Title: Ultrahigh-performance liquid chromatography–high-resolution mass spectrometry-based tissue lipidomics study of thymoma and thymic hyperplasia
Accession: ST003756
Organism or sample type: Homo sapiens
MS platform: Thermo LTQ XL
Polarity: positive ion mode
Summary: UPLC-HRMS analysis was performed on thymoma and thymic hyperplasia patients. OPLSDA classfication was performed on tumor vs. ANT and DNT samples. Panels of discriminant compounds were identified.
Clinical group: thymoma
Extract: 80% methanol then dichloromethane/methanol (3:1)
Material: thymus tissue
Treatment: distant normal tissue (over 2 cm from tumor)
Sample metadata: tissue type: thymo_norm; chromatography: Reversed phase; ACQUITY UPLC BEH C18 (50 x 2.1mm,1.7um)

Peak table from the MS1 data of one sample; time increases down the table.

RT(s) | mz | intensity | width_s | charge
431 | 780.548 | 6.0e4 | 12 | 1
431 | 759.527 | 1.9e4 | 11 | 1
431 | 874.534 | 1.6e4 | 13 | 1
431 | 189.645 | 1.5e4 | 14 | -
431 | 836.540 | 1.3e4 | 17 | -
431 | 758.266 | 6.4e3 | 8 | 2
431 | 758.324 | 5.8e3 | 8 | 3
431 | 758.279 | 5.8e3 | 11 | 2
431 | 758.883 | 5.6e3 | 10 | 2
431 | 134.986 | 5.4e3 | 9 | -
431 | 759.691 | 5.3e3 | 10 | -
431 | 914.526 | 5.3e3 | 13 | -
431 | 758.184 | 4.9e3 | 7 | -
431 | 759.740 | 4.3e3 | 12 | -
431 | 758.949 | 4.1e3 | 10 | 2
431 | 966.122 | 3.8e3 | 36 | -
431 | 758.146 | 3.7e3 | 6 | -
431 | 618.320 | 3.5e3 | 36 | -
431 | 917.540 | 3.2e3 | 12 | -
431 | 757.572 | 3.0e3 | 10 | -
432 | 759.538 | 3.5e4 | 10 | 1
432 | 196.757 | 1.1e4 | 8 | -
432 | 189.895 | 6.2e3 | 14 | -
432 | 759.778 | 5.6e3 | 7 | -
432 | 846.540 | 5.4e3 | 16 | -
432 | 794.573 | 5.2e3 | 35 | -
432 | 759.721 | 5.1e3 | 8 | -
432 | 189.770 | 4.7e3 | 11 | -
432 | 758.850 | 4.3e3 | 8 | 1
432 | 198.641 | 4.3e3 | 17 | -
432 | 759.006 | 3.6e3 | 6 | -
432 | 758.165 | 3.5e3 | 5 | -
432 | 777.539 | 3.3e3 | 10 | -
432 | 758.261 | 3.1e3 | 9 | -
432 | 146.165 | 3.0e3 | 8 | -
433 | 564.533 | 7.1e3 | 12 | 1
433 | 942.521 | 7.1e3 | 13 | 1
433 | 796.521 | 7.0e3 | 11 | 1
433 | 198.643 | 6.7e3 | 18 | -
433 | 429.390 | 4.6e3 | 18 | -
433 | 758.333 | 4.3e3 | 13 | 2
433 | 794.049 | 3.9e3 | 10 | -
433 | 842.518 | 3.2e3 | 15 | -
433 | 918.562 | 3.0e3 | 17 | -
434 | 759.597 | 4.0e4 | 11 | 1
434 | 759.656 | 8.6e3 | 11 | -
434 | 758.806 | 5.9e3 | 11 | -
434 | 758.305 | 4.7e3 | 14 | 2
434 | 198.650 | 4.1e3 | 17 | -
434 | 758.252 | 4.0e3 | 9 | 2
434 | 1008.515 | 3.7e3 | 11 | -
434 | 144.138 | 3.3e3 | 9 | -
435 | 769.557 | 1.2e4 | 5 | -
435 | 717.589 | 6.1e3 | 14 | 1
435 | 758.379 | 4.9e3 | 11 | 2
435 | 758.860 | 3.8e3 | 14 | 1
435 | 758.932 | 3.5e3 | 9 | -
435 | 759.351 | 3.4e3 | 8 | 3
435 | 915.530 | 3.3e3 | 6 | -
435 | 198.652 | 3.2e3 | 19 | -
435 | 196.753 | 1.0e4 | 4 | -
435 | 758.237 | 3.8e3 | 11 | -
435 | 235.180 | 3.2e3 | 6 | -
435 | 745.630 | 3.1e3 | 7 | -
435 | 981.276 | 3.0e3 | 72 | -
436 | 700.571 | 2.3e4 | 9 | 1
436 | 461.271 | 3.0e3 | 7 | -
437 | 837.544 | 6.1e3 | 20 | -
437 | 690.504 | 4.2e3 | 18 | -
437 | 114.054 | 3.4e3 | 19 | -
437 | 196.148 | 3.1e3 | 12 | -
438 | 196.758 | 8.5e3 | 14 | -
438 | 146.117 | 3.6e3 | 15 | -
441 | 806.563 | 5.8e3 | 12 | 1
441 | 784.659 | 3.5e3 | 7 | -
441 | 758.219 | 3.0e3 | 8 | -
443 | 792.587 | 5.9e3 | 9 | -
443 | 112.075 | 4.9e3 | 7 | -
443 | 785.624 | 4.7e3 | 12 | -
443 | 705.619 | 4.3e3 | 8 | -
443 | 785.545 | 3.6e3 | 10 | -
443 | 228.195 | 3.2e3 | 70 | -
444 | 540.532 | 5.7e3 | 18 | 1
444 | 818.601 | 3.9e3 | 12 | -
445 | 708.597 | 3.9e3 | 14 | -
445 | 775.551 | 3.2e3 | 13 | -
445 | 727.570 | 3.2e3 | 12 | -
446 | 172.152 | 3.3e3 | 33 | -
447 | 766.536 | 4.3e4 | 12 | 1
447 | 854.571 | 5.6e3 | 13 | -
448 | 632.523 | 6.4e4 | 11 | 1
448 | 660.555 | 6.1e4 | 12 | 1
448 | 612.590 | 2.1e4 | 10 | 1
448 | 158.081 | 4.7e3 | 11 | -
451 | 855.575 | 3.1e3 | 15 | -
452 | 932.619 | 1.3e4 | 15 | 1
452 | 798.598 | 1.2e4 | 11 | 1
452 | 909.542 | 1.0e4 | 16 | 1
452 | 416.372 | 3.5e3 | 69 | -
453 | 494.564 | 2.8e4 | 10 | 1
